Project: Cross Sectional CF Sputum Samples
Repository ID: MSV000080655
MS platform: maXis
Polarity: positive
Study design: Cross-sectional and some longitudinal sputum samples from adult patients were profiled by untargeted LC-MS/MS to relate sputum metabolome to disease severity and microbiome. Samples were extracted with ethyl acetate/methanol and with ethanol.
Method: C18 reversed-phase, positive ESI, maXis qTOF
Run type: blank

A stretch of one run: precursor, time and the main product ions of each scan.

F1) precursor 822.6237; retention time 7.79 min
mz:129.1042 h:8.3
mz:132.8533 h:8.2
mz:132.9909 h:6.7
mz:162.0570 h:8.1
mz:164.0140 h:8.6
mz:166.0980 h:9.0
mz:184.0731 h:100.0
mz:226.9492 h:7.6
mz:260.8102 h:7.0
mz:287.0075 h:7.2
mz:315.0014 h:9.4
mz:322.0937 h:6.7
mz:348.9499 h:6.8
mz:357.0620 h:9.8
mz:378.7283 h:7.2
mz:458.0378 h:7.0
mz:482.2860 h:7.1
mz:537.2794 h:8.9
mz:609.9390 h:7.4
mz:637.3153 h:7.0
mz:681.9156 h:6.7
mz:763.5905 h:13.3

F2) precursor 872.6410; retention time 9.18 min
mz:124.9305 h:12.8
mz:135.0020 h:12.8
mz:155.9660 h:12.6
mz:175.0360 h:10.7
mz:184.0718 h:100.0
mz:233.9775 h:12.6
mz:270.9915 h:12.0
mz:298.8778 h:13.9
mz:311.8938 h:11.1
mz:313.2785 h:11.5
mz:340.3953 h:14.1
mz:415.8366 h:14.1
mz:521.8408 h:13.9
mz:535.0103 h:13.5
mz:543.8379 h:11.1
mz:563.9216 h:12.2
mz:684.5918 h:12.0
mz:691.5878 h:11.1
mz:810.6124 h:11.1
mz:813.5752 h:14.6
mz:816.5718 h:19.6
mz:830.0272 h:13.3

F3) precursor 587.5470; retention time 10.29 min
mz:107.9663 h:10.8
mz:134.0198 h:11.5
mz:135.0067 h:19.4
mz:158.9645 h:9.9
mz:162.0519 h:9.3
mz:163.0835 h:10.6
mz:173.0768 h:9.2
mz:176.0683 h:11.5
mz:191.0203 h:12.4
mz:196.8656 h:10.4
mz:199.0430 h:12.0
mz:216.9164 h:9.2
mz:218.9280 h:10.8
mz:224.8779 h:11.5
mz:238.0819 h:10.6
mz:250.0720 h:10.9
mz:319.0788 h:9.7
mz:327.9674 h:9.5
mz:356.9905 h:11.5
mz:388.1128 h:10.8
mz:457.3826 h:9.3
mz:587.5496 h:100.0

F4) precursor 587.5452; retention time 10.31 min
mz:90.9758 h:14.1
mz:133.0824 h:8.5
mz:135.0042 h:7.3
mz:145.9413 h:10.9
mz:158.9617 h:6.7
mz:216.9244 h:9.8
mz:232.1321 h:8.7
mz:237.9867 h:8.7
mz:242.8485 h:6.7
mz:258.8234 h:8.4
mz:258.9161 h:7.9
mz:281.3006 h:6.9
mz:293.9083 h:6.8
mz:302.8462 h:10.8
mz:304.1899 h:7.8
mz:305.1129 h:8.4
mz:311.2969 h:7.2
mz:384.7909 h:7.3
mz:419.9486 h:6.8
mz:536.0494 h:7.2
mz:584.5754 h:6.8
mz:587.5474 h:100.0

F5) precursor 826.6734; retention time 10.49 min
mz:115.9485 h:11.8
mz:135.0082 h:13.8
mz:166.0984 h:13.8
mz:176.0688 h:23.1
mz:184.0736 h:100.0
mz:186.0776 h:12.2
mz:202.9100 h:15.7
mz:216.9170 h:15.3
mz:216.9872 h:11.6
mz:260.0025 h:12.2
mz:298.9733 h:11.6
mz:315.9661 h:11.6
mz:357.1305 h:11.8
mz:412.7826 h:14.3
mz:422.8146 h:11.8
mz:427.1832 h:17.8
mz:453.3032 h:11.8
mz:466.2138 h:12.2
mz:495.8668 h:13.0
mz:574.2512 h:12.4
mz:681.3516 h:15.3
mz:826.6707 h:26.7

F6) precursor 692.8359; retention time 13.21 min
mz:62.9472 h:12.0
mz:80.9467 h:11.4
mz:90.9799 h:12.3
mz:158.9612 h:37.4
mz:216.9216 h:34.0
mz:218.9247 h:14.8
mz:226.0164 h:13.7
mz:226.9539 h:100.0
mz:228.9637 h:21.6
mz:270.9759 h:14.6
mz:284.9052 h:13.3
mz:321.8627 h:12.5
mz:336.9282 h:12.9
mz:349.0549 h:11.8
mz:352.8987 h:18.6
mz:361.8684 h:12.9
mz:371.1619 h:14.4
mz:418.0824 h:12.5
mz:420.8808 h:20.5
mz:456.1054 h:16.7
mz:566.9815 h:11.8
mz:586.7232 h:11.8

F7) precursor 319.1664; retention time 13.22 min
mz:109.0773 h:7.9
mz:161.0769 h:6.5
mz:175.0940 h:7.5
mz:184.8916 h:6.7
mz:197.0769 h:7.5
mz:209.1470 h:6.3
mz:212.1029 h:7.5
mz:213.1149 h:34.7
mz:221.0793 h:7.6
mz:222.0894 h:6.5
mz:235.0950 h:10.6
mz:236.1075 h:7.4
mz:237.1118 h:18.6
mz:238.1123 h:19.9
mz:251.1312 h:6.9
mz:261.1143 h:7.7
mz:262.0963 h:6.5
mz:274.1227 h:7.6
mz:278.1401 h:23.9
mz:287.1157 h:6.5
mz:301.1335 h:6.6
mz:319.1664 h:100.0

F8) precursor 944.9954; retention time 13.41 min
mz:288.9294 h:39.2
mz:320.8707 h:34.0
mz:440.8770 h:30.1
mz:446.9038 h:32.0
mz:449.3825 h:34.0
mz:518.7522 h:23.5
mz:520.1749 h:23.5
mz:523.3170 h:29.4
mz:644.6777 h:32.0
mz:710.1394 h:37.9
mz:752.6819 h:23.5
mz:771.6096 h:21.6
mz:831.5903 h:20.9
mz:857.4762 h:20.9
mz:864.5167 h:26.8
mz:867.4474 h:28.8
mz:881.5028 h:41.2
mz:883.8652 h:21.6
mz:892.5683 h:24.2
mz:896.5400 h:24.8
mz:941.2370 h:31.4
mz:944.9824 h:100.0

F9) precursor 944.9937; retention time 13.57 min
mz:90.9853 h:32.9
mz:136.0641 h:31.2
mz:141.9252 h:27.7
mz:185.1237 h:29.4
mz:195.0443 h:34.7
mz:268.1647 h:26.5
mz:274.1122 h:40.0
mz:323.2110 h:32.4
mz:338.2162 h:28.2
mz:360.6920 h:34.7
mz:446.1856 h:30.6
mz:576.6481 h:27.7
mz:584.2294 h:31.2
mz:653.6783 h:35.9
mz:709.7795 h:36.5
mz:713.1146 h:28.8
mz:760.5945 h:31.8
mz:779.0658 h:34.7
mz:787.5726 h:39.4
mz:849.8215 h:28.8
mz:893.8935 h:40.6
mz:944.9974 h:100.0
